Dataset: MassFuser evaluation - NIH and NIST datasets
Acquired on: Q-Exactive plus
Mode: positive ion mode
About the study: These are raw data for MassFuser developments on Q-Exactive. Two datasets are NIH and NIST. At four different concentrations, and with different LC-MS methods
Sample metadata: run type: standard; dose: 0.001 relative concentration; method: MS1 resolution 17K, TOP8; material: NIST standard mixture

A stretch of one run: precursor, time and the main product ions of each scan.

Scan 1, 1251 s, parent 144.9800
121.9662; 1000 | 62.9294; 166 | 103.9556; 111 | 144.9821; 39

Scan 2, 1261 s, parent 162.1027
162.1023; 1000 | 139.0270; 276 | 121.0165; 276 | 90.9768; 219 | 122.0715; 45 | 116.9726; 44 | 136.0872; 29 | 98.9365; 27 | 115.0657; 25

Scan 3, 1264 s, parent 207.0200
115.9642; 1000 | 165.1141; 350 | 133.9749; 307 | 184.0013; 139 | 166.0976; 132 | 148.0874; 112 | 80.9481; 101 | 165.9915; 97 | 190.0979; 89 | 124.0871; 68 | 149.0708; 31 | 125.0710; 29 | 189.9269; 22 | 158.8236; 20 | 165.8249; 20

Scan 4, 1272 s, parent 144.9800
121.9662; 1000 | 62.9295; 162 | 103.9556; 113 | 144.9823; 38

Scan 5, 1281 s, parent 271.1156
271.1152; 1000 | 135.0027; 222 | 225.1102; 36 | 162.9968; 31 | 160.1534; 26 | 213.1103; 25

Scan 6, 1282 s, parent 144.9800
121.9662; 1000 | 62.9295; 150 | 103.9556; 114 | 144.9822; 41

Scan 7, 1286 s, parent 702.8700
226.9516; 1000 | 158.9643; 551 | 90.9766; 535 | 362.9262; 158 | 175.7977; 47 | 132.9669; 44 | 332.0455; 44 | 89.0602; 42 | 163.1147; 40 | 74.8871; 36 | 51.9306; 32 | 54.9233; 30

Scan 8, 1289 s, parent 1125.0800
559.5178; 1000 | 587.5494; 822 | 560.5215; 544 | 588.5515; 447 | 444.5399; 61 | 863.5729; 59 | 89.9304; 51 | 97.9000; 45

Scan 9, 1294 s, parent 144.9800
121.9663; 1000 | 62.9295; 158 | 103.9557; 118 | 144.9823; 34

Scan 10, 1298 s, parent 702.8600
226.9517; 1000 | 158.9644; 673 | 90.9767; 485 | 362.9259; 169 | 504.3785; 43 | 89.0596; 41 | 556.4106; 36 | 418.0470; 35 | 222.8361; 35 | 191.8999; 31

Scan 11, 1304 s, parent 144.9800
121.9662; 1000 | 62.9295; 166 | 103.9556; 113 | 144.9822; 37

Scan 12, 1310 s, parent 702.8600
226.9515; 1000 | 158.9642; 670 | 90.9767; 641 | 362.9278; 174 | 338.2307; 39 | 89.0596; 38 | 214.1319; 37 | 88.9101; 29 | 79.0323; 28 | 57.9463; 27

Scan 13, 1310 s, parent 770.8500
226.9520; 1000 | 90.9766; 469 | 158.9642; 405 | 362.9265; 83 | 400.1673; 60 | 92.8709; 51 | 225.2118; 51 | 442.4767; 49 | 153.1311; 49 | 99.8868; 48

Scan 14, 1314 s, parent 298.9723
162.9980; 1000 | 90.9767; 368 | 64.9778; 31 | 184.8886; 30 | 230.9859; 23 | 100.8906; 21

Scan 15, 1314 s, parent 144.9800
121.9662; 1000 | 62.9295; 163 | 103.9556; 114 | 144.9823; 37

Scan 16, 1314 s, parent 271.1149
271.1151; 1000 | 135.0030; 347 | 162.9976; 49 | 230.1397; 48 | 225.1086; 41 | 187.2099; 32 | 66.0986; 31 | 134.1584; 30

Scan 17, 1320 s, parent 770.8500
226.9516; 1000 | 158.9642; 475 | 90.9767; 403 | 226.9722; 67 | 362.9276; 58 | 283.3400; 49 | 122.0972; 41 | 151.8869; 36

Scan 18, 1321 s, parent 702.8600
226.9517; 1000 | 158.9641; 572 | 90.9767; 453 | 362.9268; 167 | 59.0496; 46 | 586.4133; 35 | 593.2820; 32 | 190.1740; 32 | 69.0293; 25

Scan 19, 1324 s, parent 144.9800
121.9662; 1000 | 62.9295; 160 | 103.9556; 121 | 144.9823; 37

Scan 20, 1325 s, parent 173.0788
173.0787; 1000 | 131.0815; 192 | 130.0614; 166 | 59.0611; 42 | 60.0448; 30

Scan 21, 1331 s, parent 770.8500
226.9517; 1000 | 158.9643; 535 | 90.9766; 425 | 362.9273; 48 | 285.0496; 33 | 127.9858; 32

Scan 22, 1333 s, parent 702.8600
226.9518; 1000 | 158.9642; 515 | 90.9767; 443 | 362.9276; 179 | 59.0499; 42 | 226.9744; 35 | 227.2021; 32 | 294.9398; 31 | 609.1160; 28 | 569.2901; 26 | 637.9675; 26 | 107.0936; 20

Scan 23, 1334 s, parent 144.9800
121.9662; 1000 | 62.9295; 167 | 103.9556; 112 | 144.9823; 38

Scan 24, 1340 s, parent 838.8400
226.9519; 1000 | 158.9643; 529 | 90.9767; 446 | 430.9118; 95 | 362.9283; 81 | 591.5447; 64 | 786.5327; 59 | 326.8232; 59 | 216.1079; 53 | 110.0792; 52 | 106.0777; 47 | 77.9795; 46 | 65.9170; 45 | 53.9579; 42

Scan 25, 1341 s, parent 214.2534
214.2531; 1000 | 199.0057; 20

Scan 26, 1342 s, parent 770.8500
226.9519; 1000 | 158.9644; 571 | 90.9767; 425 | 362.9261; 111 | 430.9153; 54 | 184.9909; 38 | 294.9399; 38 | 463.2749; 36 | 502.7551; 35

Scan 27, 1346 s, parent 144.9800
121.9663; 1000 | 62.9295; 157 | 103.9556; 114 | 144.9823; 38

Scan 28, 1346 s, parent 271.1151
271.1150; 1000 | 135.0030; 322 | 162.9984; 34 | 230.1391; 32 | 64.9778; 27 | 165.8463; 26 | 107.0727; 25

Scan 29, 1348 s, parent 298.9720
162.9980; 1000 | 90.9768; 254 | 230.9857; 66 | 184.8898; 42 | 164.0024; 26 | 135.0026; 21

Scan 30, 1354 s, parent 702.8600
226.9517; 1000 | 90.9767; 571 | 158.9643; 547 | 362.9263; 171 | 294.9374; 38 | 59.0498; 35 | 341.2238; 23 | 517.4270; 21
